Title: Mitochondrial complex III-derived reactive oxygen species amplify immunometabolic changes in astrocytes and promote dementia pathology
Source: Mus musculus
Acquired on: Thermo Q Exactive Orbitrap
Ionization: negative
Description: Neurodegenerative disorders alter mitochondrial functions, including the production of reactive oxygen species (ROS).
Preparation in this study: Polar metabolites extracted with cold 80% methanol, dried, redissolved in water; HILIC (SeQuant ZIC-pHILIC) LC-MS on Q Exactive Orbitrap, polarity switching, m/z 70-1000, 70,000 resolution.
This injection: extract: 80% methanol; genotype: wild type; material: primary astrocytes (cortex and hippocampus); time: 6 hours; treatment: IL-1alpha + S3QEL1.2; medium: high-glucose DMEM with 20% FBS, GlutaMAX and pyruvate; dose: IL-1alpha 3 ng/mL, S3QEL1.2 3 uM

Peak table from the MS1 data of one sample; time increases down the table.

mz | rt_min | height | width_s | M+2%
186.990 | 13.78 | 4.1e5 | 25 | -
306.067 | 13.78 | 2.9e5 | 14 | -
633.127 | 13.78 | 2.4e5 | 15 | 10
190.036 | 13.78 | 1.9e5 | 13 | -
807.099 | 13.78 | 1.2e5 | 13 | -
338.066 | 13.78 | 6.1e4 | 13 | -
317.099 | 13.78 | 3.9e4 | 14 | -
393.007 | 13.78 | 3.2e4 | 10 | -
146.046 | 13.80 | 3.4e5 | 14 | -
731.104 | 13.80 | 1.6e5 | 15 | -
586.059 | 13.80 | 8.5e4 | 15 | -
376.029 | 13.80 | 5.9e4 | 10 | -
247.166 | 13.80 | 4.1e4 | 20 | -
184.999 | 13.80 | 3.8e4 | 22 | -
819.120 | 13.80 | 3.4e4 | 10 | -
503.092 | 13.80 | 3.1e4 | 10 | -
215.033 | 13.80 | 2.9e4 | 46 | -
205.035 | 13.82 | 2.6e5 | 14 | -
797.138 | 13.82 | 2.2e5 | 9 | -
285.910 | 13.82 | 8.1e4 | 18 | -
302.010 | 13.82 | 7.7e4 | 14 | -
376.010 | 13.82 | 6.4e4 | 16 | -
115.076 | 13.82 | 5.8e4 | 271 | -
430.945 | 13.82 | 4.7e4 | 20 | -
114.003 | 13.82 | 4.2e4 | 76 | -
114.936 | 13.82 | 4.1e4 | 56 | -
102.056 | 13.84 | 8.2e4 | 297 | -
121.040 | 13.84 | 3.5e4 | 12 | -
281.969 | 13.86 | 2.4e5 | 23 | -
412.935 | 13.86 | 1.3e5 | 14 | -
447.000 | 13.86 | 7.4e4 | 11 | -
377.968 | 13.86 | 6.8e4 | 11 | -
392.960 | 13.86 | 6.4e4 | 10 | -
319.007 | 13.86 | 3.7e4 | 19 | -
399.987 | 13.86 | 3.0e4 | 9 | -
304.944 | 13.88 | 3.2e5 | 18 | -
380.939 | 13.88 | 2.9e5 | 19 | -
378.964 | 13.88 | 2.8e5 | 11 | -
206.967 | 13.88 | 2.3e5 | 15 | -
554.123 | 13.88 | 7.7e4 | 14 | -
